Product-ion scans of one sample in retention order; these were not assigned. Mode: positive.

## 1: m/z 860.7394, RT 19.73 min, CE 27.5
major [>20%]	60.0563, 60.0813, 91.9517, 136.9218, 166.1799, 184.0749, 498.0478, 547.3900, 603.7590
minor [<20%]	113.9459, 196.0603, 235.7797, 353.6510

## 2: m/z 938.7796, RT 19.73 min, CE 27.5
major [>20%]	89.8548, 91.9538, 100.6443, 120.1036, 272.6410, 392.1595, 434.6406

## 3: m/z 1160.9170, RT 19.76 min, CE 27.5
major [>20%]	184.0739
minor [<20%]	91.9499, 239.8362, 488.3479, 514.0951, 652.0369, 943.5743, 976.3806, 980.6264

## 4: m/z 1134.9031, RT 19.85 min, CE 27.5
major [>20%]	184.0739
minor [<20%]	81.9044, 86.0964, 91.9522, 125.0007, 170.8798, 390.1685, 932.6990

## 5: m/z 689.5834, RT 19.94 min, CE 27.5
major [>20%]	321.2407, 689.5867
minor [<20%]	54.0467, 65.9829, 91.9501, 91.9555, 93.0370, 95.8768, 142.1412, 142.1525, 319.2259, 320.2287, 363.4184

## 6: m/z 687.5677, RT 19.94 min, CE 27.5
major [>20%]	319.2249, 687.5683
minor [<20%]	69.9620, 91.9514, 127.1720, 184.0213, 423.2665, 448.6555

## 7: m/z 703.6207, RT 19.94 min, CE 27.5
major [>20%]	703.6240
minor [<20%]	57.0703, 71.0859, 85.1018, 91.9489, 91.9538, 181.0509, 214.0574, 358.4092, 366.8985

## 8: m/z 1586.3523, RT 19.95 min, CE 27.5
major [>20%]	153.6451, 163.7419, 170.6462, 184.5995, 278.9728, 849.7003, 850.7062

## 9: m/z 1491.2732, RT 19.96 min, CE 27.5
major [>20%]	131.8692, 519.0224, 752.7142, 784.5352, 823.6705, 824.6581, 850.6872, 1122.7253, 1142.3042

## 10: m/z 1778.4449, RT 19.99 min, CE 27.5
major [>20%]	169.3562, 299.8790, 309.3974, 362.7295, 454.9399, 495.3129, 849.7059, 951.7504, 970.9753, 1611.7435

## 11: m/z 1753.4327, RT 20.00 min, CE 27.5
major [>20%]	215.4784, 229.0630, 229.1211, 235.6883, 423.6198, 505.5257, 598.4860, 654.2230, 779.6548, 875.7323, 925.7380, 926.7291, 951.7452, 1679.6019

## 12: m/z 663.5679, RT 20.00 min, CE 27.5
major [>20%]	91.9524, 295.2255, 439.2044, 495.2669, 551.3283
minor [<20%]	187.0880, 207.7766, 297.2209, 299.7701, 468.2503, 471.9145, 483.2703

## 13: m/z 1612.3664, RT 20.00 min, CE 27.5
major [>20%]	131.9594, 132.1836, 152.9091, 163.3647, 172.2874, 187.6344, 191.0202, 203.0851, 353.9740, 1224.0105

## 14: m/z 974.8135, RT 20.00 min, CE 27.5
major [>20%]	91.9509, 165.9916, 378.0477, 963.9835

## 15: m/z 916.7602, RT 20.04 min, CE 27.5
major [>20%]	916.7711
minor [<20%]	70.8881, 81.8703, 91.9489, 91.9545, 95.0857, 244.0040, 326.0168, 716.5840, 848.5382, 850.1983

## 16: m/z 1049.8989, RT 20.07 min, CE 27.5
major [>20%]	184.0738
minor [<20%]	86.0968, 91.9511, 125.0005, 264.2693

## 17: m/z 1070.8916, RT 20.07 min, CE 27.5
major [>20%]	91.9502, 1070.8986
minor [<20%]	84.8954, 118.9423, 118.9880, 184.0734, 375.0181, 376.8144, 454.2517, 459.0566, 509.6108

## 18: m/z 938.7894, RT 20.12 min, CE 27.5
major [>20%]	79.0945, 91.9506, 138.0000, 652.5099

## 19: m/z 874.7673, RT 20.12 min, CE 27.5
major [>20%]	67.0547, 81.0702, 91.9508, 95.0856, 123.8450, 184.0736, 197.9613, 244.0057, 377.0947

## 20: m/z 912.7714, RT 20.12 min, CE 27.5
major [>20%]	91.9494, 151.9895, 225.9887, 361.4420, 527.1541

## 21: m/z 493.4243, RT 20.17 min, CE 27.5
major [>20%]	57.0704, 81.0704, 83.0858, 85.1015, 91.9505, 93.0371, 95.0857, 97.1019, 109.1017, 135.1173, 166.1151, 323.1608, 374.7651, 434.7641, 485.7643, 493.4216

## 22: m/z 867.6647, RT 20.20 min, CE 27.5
major [>20%]	799.6824
minor [<20%]	74.8881, 81.0703, 90.9770, 91.9497, 95.0856, 109.1010, 120.0577, 321.1104, 361.6671, 495.4401, 517.4259, 521.4564, 543.4377, 549.4896, 571.4677, 577.5297, 599.4980

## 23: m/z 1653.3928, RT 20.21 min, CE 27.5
major [>20%]	548.4775, 575.5063, 576.5067, 577.5155, 849.6998, 875.7058, 876.7173, 901.7280, 902.7308, 1622.4893
minor [<20%]	136.7344, 211.9606, 266.2558, 512.9330, 547.4742, 549.4856, 550.4975, 647.9003

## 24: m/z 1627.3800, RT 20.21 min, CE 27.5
major [>20%]	521.4587, 522.4675, 523.4706, 548.4825, 549.4870, 550.4915, 576.5113, 577.5201, 578.5248, 793.6592, 799.6867, 825.7033, 849.6991, 850.7100, 851.7070, 875.7182, 876.7244, 949.0701

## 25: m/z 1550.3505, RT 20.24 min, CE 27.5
major [>20%]	773.6655, 774.6684, 799.6813, 800.6844
minor [<20%]	495.4420, 496.4467, 517.4246, 518.4293, 521.4565, 523.4767, 543.4415, 544.4410, 545.4570, 549.4911, 571.4724, 573.4865, 577.5194, 599.5053

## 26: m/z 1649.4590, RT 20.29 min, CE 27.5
major [>20%]	521.4573, 522.4600, 547.4742, 548.4777, 549.4893, 550.4928, 573.4899, 575.5047, 576.5095, 601.5201, 602.5266, 603.5363
minor [<20%]	121.1016, 135.1174, 265.2525, 495.4436, 523.4725, 574.4954

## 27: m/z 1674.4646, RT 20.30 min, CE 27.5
major [>20%]	263.2354, 285.5306, 339.2901, 405.5461, 466.8467, 549.4923, 556.0356, 575.5093, 1211.8256, 1544.0710

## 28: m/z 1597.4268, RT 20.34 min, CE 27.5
major [>20%]	495.4421, 496.4441, 521.4600, 522.4629, 523.4755, 524.4771, 547.4723, 548.4783, 549.4890, 550.4934, 551.5090, 573.4908, 574.4930, 575.5042, 576.5108, 577.5217, 601.5237, 603.5394

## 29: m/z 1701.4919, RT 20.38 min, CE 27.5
major [>20%]	547.4758, 549.4919, 550.4931, 573.4890, 575.5041, 576.5121, 599.5082, 601.5244, 602.5234, 1229.2338
minor [<20%]	135.1166, 149.1321, 265.2545, 375.1201, 397.1126, 398.5199, 788.4268, 990.4524

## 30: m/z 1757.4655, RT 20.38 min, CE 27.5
major [>20%]	597.4905, 621.4904, 649.5228, 877.7352, 901.7302, 903.7411, 927.7481, 928.7467, 929.7517, 953.7660, 954.7730, 955.7725
minor [<20%]	143.2089, 162.0172, 241.5114, 280.0104, 1176.7698, 1541.3177

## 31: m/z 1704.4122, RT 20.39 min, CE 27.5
major [>20%]	575.5099, 576.5101, 601.5207, 671.5131, 875.7244, 901.7344, 927.7440, 953.7602
minor [<20%]	121.4555, 125.2846, 149.4194, 150.9659, 181.4015, 266.6501, 548.4783, 953.5713, 1638.9056

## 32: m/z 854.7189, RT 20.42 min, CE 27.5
major [>20%]	91.9522, 854.7142
minor [<20%]	67.0129, 70.0871, 74.0350, 114.0808, 137.0078, 234.2549, 249.0153, 456.9634, 599.5023

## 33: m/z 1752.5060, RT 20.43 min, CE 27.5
major [>20%]	147.3925, 148.4028, 151.2793, 188.4013, 216.4745, 362.9971, 458.9991, 577.5168

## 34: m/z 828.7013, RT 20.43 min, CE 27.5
major [>20%]	91.9473, 91.9529, 237.8743, 321.0871, 753.7695, 778.4639, 828.7070

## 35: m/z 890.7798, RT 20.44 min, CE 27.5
major [>20%]	264.2695
minor [<20%]	71.0859, 71.1032, 83.0859, 91.9503, 97.1014, 109.1014, 364.3581, 453.2874, 577.5206, 586.5950, 715.9216

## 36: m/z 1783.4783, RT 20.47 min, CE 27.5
major [>20%]	877.7328, 878.7301, 927.7455, 928.7451, 953.7571
minor [<20%]	309.1551, 351.2341, 380.5258, 464.2104, 533.7471, 599.5057, 649.5225, 671.5052, 851.7130, 901.7411, 902.7625, 954.7636, 968.0631

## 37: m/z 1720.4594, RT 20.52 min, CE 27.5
major [>20%]	839.7138, 865.7313, 877.7220, 903.7439, 929.7606
minor [<20%]	141.2406, 163.6432, 234.1940, 318.5965, 327.5744, 597.4876

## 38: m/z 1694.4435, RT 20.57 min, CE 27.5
major [>20%]	647.5034, 718.9106, 787.7069, 877.7223, 903.7457, 929.7612
minor [<20%]	122.3661, 163.5976

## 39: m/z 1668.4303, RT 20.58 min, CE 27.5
major [>20%]	274.6674, 466.1598, 528.8610, 903.7495, 904.7490
minor [<20%]	136.1354, 143.3125

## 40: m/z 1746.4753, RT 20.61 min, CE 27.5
major [>20%]	131.1469, 135.5333, 151.3852, 172.5168, 189.7930, 199.4598, 299.1000, 301.5824, 840.1458, 903.7546, 904.7536, 929.7610, 1212.5088

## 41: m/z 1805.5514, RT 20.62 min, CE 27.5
major [>20%]	133.1012, 135.1168, 203.1802, 265.2543, 269.2270, 324.5184, 339.2893, 543.6650, 575.5029, 577.5211, 578.5285, 599.5114, 601.5191, 603.5390, 604.5380, 625.5211
minor [<20%]	159.1170, 280.6142

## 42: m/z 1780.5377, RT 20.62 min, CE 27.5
major [>20%]	123.1177, 203.1805, 269.2270, 272.9482, 284.0504, 313.2755, 339.2915, 396.0995, 575.5057, 577.5240, 625.5287, 759.3262, 778.5704, 879.7527
minor [<20%]	131.0857, 134.0613, 147.1179, 166.9555

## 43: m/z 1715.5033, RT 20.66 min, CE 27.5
major [>20%]	834.7527, 881.7510, 903.7452
minor [<20%]	572.4744, 577.5238, 578.5255, 599.5037, 601.5207, 621.4915, 647.5074, 715.3090, 835.7647, 854.7353, 855.7383, 856.7415, 880.7498, 882.7607, 904.7479

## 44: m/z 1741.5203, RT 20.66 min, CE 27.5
major [>20%]	647.5014, 929.7595, 930.7583
minor [<20%]	128.2274, 174.4264, 413.5966, 586.3391, 603.5338, 625.5252, 668.3892, 1046.2070

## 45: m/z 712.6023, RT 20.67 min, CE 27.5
major [>20%]	71.0365, 91.9482, 91.9541, 95.0860, 369.3517, 393.8280, 476.1219, 663.9670

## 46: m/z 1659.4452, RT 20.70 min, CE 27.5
major [>20%]	549.4899, 571.4711, 827.7120, 828.7159, 853.7276, 854.7316, 879.7435, 880.7471
minor [<20%]	523.4751, 545.4545, 550.4926, 569.5433, 575.5043, 577.5208, 597.4875, 599.5007, 625.5187, 801.6931

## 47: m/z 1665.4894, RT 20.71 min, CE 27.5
major [>20%]	834.7559, 835.7600, 853.7275, 854.7313
minor [<20%]	523.4755, 545.4559, 549.4871, 550.4942, 570.5490, 571.4733, 572.4773, 575.5048, 577.5251, 592.5311, 593.5364, 597.4870, 599.5031, 625.5199

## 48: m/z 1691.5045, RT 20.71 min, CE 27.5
major [>20%]	834.7555, 835.7609, 879.7435, 880.7471
minor [<20%]	523.4749, 570.5515, 571.5581, 575.5068, 576.5108, 577.5222, 592.5318, 597.4875, 598.4905, 599.5068, 603.5357, 623.5058, 624.5104, 625.5193

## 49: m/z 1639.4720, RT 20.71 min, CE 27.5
major [>20%]	827.7125, 834.7569
minor [<20%]	523.4728, 524.4749, 545.4553, 549.4919, 570.5477, 571.4739, 571.5532, 577.5237, 592.5306, 599.5033, 627.5361, 828.7194, 833.7543, 1144.4064, 1578.7509

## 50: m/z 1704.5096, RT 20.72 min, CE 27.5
major [>20%]	549.4884, 575.5063, 577.5208, 601.5209, 603.5387
minor [<20%]	121.1010, 231.0094, 239.2380, 265.2547, 313.2767, 339.2895, 454.0703, 523.4764, 551.5072, 578.5245, 1247.4081, 1374.9066, 1492.8715

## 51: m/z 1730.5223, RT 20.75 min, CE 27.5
major [>20%]	339.2901, 549.4923, 575.5037, 577.5201, 578.5229, 601.5244, 603.5389
minor [<20%]	121.1008, 135.1169, 149.1327, 265.2533, 523.4778, 551.5051, 625.5233, 627.5371, 651.5397, 917.7643, 1466.0602

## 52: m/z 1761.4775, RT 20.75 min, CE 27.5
major [>20%]	576.5106, 577.5178, 601.5204, 602.5226, 603.5287, 604.5394, 673.5168, 879.7419, 903.7426, 929.7592, 930.7654, 955.7749, 956.7770
minor [<20%]	575.5059, 578.5247, 599.5037, 853.7315, 880.7512

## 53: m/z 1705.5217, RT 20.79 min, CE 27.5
major [>20%]	549.4895, 575.5051, 576.5087, 577.5207, 578.5242, 601.5206, 602.5248, 603.5363
minor [<20%]	121.1016, 123.1174, 135.1173, 239.2374, 263.2373, 265.2534, 339.2898, 550.4934, 551.5076, 604.5406

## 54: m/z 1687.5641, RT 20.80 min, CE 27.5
major [>20%]	523.4740, 570.5491, 571.5526, 575.5051, 576.5097, 577.5205, 578.5228, 601.5209, 602.5226, 603.5344, 828.7177, 854.7313, 855.7339, 879.7513, 880.7471, 881.7461
minor [<20%]	829.7230, 853.7253

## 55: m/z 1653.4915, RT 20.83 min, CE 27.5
major [>20%]	523.4736, 549.4879, 550.4937, 551.5062, 575.5044, 576.5118, 577.5216, 578.5272, 601.5217
minor [<20%]	123.1168, 135.1174, 265.2533, 524.4785, 552.5130, 602.5273, 603.5394, 604.5403, 1533.4159

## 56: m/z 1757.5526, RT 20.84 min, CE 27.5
major [>20%]	575.5058, 577.5212, 601.5211, 602.5244, 603.5365
minor [<20%]	121.1018, 123.1168, 135.1172, 149.1323, 247.2425, 263.2386, 265.2532, 339.2901, 576.5093, 578.5234, 604.5391, 627.5354, 629.5564

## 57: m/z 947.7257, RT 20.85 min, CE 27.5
major [>20%]	879.7441
minor [<20%]	90.9767, 91.9535, 119.8357, 237.0838, 241.9959, 317.8951, 575.5004, 597.4816, 599.5028, 601.5240, 613.1887, 623.4984, 799.5282, 837.2375, 838.6563

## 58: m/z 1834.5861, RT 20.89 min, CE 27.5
major [>20%]	172.5089, 235.5574, 243.2934, 246.5615, 251.7710, 265.2538, 299.3770, 325.8304, 326.6602, 339.2901, 389.9804, 421.7665, 577.5206, 603.5350, 627.5362, 628.5359, 1017.6982, 1471.2164

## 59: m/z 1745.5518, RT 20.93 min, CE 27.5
major [>20%]	265.2533, 339.2896, 563.5078, 577.5203, 578.5249, 589.5250, 601.5238, 603.5381, 627.5372
minor [<20%]	121.1014, 135.1167, 149.1321, 205.1962, 247.2415, 289.2533, 313.2749, 590.5218, 604.5413

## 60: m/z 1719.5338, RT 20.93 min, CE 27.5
major [>20%]	537.4872, 563.5052, 575.5029, 577.5221, 578.5290, 589.5230, 601.5245, 603.5385, 627.5344, 651.9388
minor [<20%]	123.1176, 133.7340, 135.1160, 135.8898, 232.2491, 240.6771, 243.5147, 551.5042

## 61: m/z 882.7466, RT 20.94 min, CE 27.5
major [>20%]	882.7550
minor [<20%]	69.0700, 83.0858, 91.9485, 91.9543, 97.1014, 144.9177, 250.2536, 264.2703, 577.5220, 600.4998, 625.5128

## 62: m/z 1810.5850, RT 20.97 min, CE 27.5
major [>20%]	271.2432, 339.2911, 577.5203, 601.5228, 603.5374, 604.5285, 627.5363, 628.5486, 1266.8212
minor [<20%]	134.3422, 135.1167, 173.3625, 186.3219, 265.2529, 353.9357

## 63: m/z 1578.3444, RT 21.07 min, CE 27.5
major [>20%]	881.7599, 882.7632
minor [<20%]	351.2305, 577.5240, 578.5249, 599.5040, 600.5059, 603.5350, 604.5425, 625.5186, 626.5248, 719.5814, 882.5875

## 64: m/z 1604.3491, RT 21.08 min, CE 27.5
major [>20%]	907.7761
minor [<20%]	122.1180, 165.8641, 214.6968, 219.0809, 250.5968, 252.6805, 265.7573, 291.3676, 294.4507, 374.3407, 515.0148, 603.5398, 614.7872, 625.5173, 866.4061, 973.8838, 1553.2478

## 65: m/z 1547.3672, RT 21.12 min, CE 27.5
major [>20%]	551.5054, 577.5211
minor [<20%]	109.1009, 119.0486, 134.0802, 135.1168, 145.7323, 183.8616, 200.1325, 369.3515, 523.6867, 579.5289, 830.4258, 1204.8223

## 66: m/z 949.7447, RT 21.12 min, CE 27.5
major [>20%]	599.5022, 881.7585
minor [<20%]	69.0700, 81.0701, 83.0859, 91.9501, 95.0861, 97.9671, 97.9732, 253.1378, 265.2521, 577.5224, 603.5330, 625.5178, 688.2724, 881.5950

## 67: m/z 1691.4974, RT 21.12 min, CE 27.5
major [>20%]	577.5200, 578.5269, 600.5055, 830.7340, 831.7338, 855.7502, 856.7469, 857.7438, 858.7542, 881.7651, 882.7698, 883.7641
minor [<20%]	208.0176, 371.5196, 552.5085, 601.5074, 720.3383, 884.7665

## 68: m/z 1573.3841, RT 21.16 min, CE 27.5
major [>20%]	577.5208, 603.5364
minor [<20%]	109.1014, 135.1169, 163.7259, 184.7188, 239.2358, 255.6812, 265.2523, 310.9008, 355.2381, 356.9707, 459.8439, 488.5579, 547.5325, 601.5574, 657.4568, 717.5917

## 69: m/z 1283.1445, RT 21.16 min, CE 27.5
major [>20%]	91.9481, 91.9540, 147.1169, 154.1413, 159.0806, 312.2476, 369.3514, 472.9677, 1025.8696, 1243.2745

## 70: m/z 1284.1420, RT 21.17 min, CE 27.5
major [>20%]	91.9524, 117.8439, 279.7445, 369.3538, 396.9850, 534.9888, 573.9362, 674.7701, 694.6115, 736.1588, 867.9952, 1158.6754

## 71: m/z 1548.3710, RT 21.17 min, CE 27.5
major [>20%]	551.5037, 577.5202, 578.5276, 1538.0654
minor [<20%]	110.8004, 117.5321, 120.5267, 144.5186, 169.1952, 239.2382, 307.7322

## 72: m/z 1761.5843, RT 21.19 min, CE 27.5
major [>20%]	577.5215, 603.5378
minor [<20%]	126.8653, 131.4720, 135.1171, 156.1265, 233.7762, 265.2511, 306.1626, 318.9914, 390.3609, 439.5538, 474.3448, 493.9967, 578.5222, 604.5400, 1112.1871, 1357.1692

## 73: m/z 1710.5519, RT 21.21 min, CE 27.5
major [>20%]	137.0001, 145.6049, 182.5797, 190.3972, 280.6664, 315.5339, 501.1035, 577.5233, 578.5248, 603.5435, 809.4774, 900.2562, 1411.5471, 1560.4644
minor [<20%]	117.9483

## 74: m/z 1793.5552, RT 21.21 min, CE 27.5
major [>20%]	128.9783, 133.0594, 157.9807, 252.5389, 452.7846, 513.3320, 839.0135, 933.7972, 1360.4232

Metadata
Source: Mus musculus
MS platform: Thermo Q Exactive Orbitrap
Study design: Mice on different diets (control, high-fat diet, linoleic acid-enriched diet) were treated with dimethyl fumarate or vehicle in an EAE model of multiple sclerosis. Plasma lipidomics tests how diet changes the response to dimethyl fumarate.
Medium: linoleic acid-enriched diet
Treatment: dimethyl fumarate
Material: blood plasma
Sample: chromatography: Reversed phase; Thermo Acclaim C30 (150 x 2.1mm,3um); sample source: Plasma
Study: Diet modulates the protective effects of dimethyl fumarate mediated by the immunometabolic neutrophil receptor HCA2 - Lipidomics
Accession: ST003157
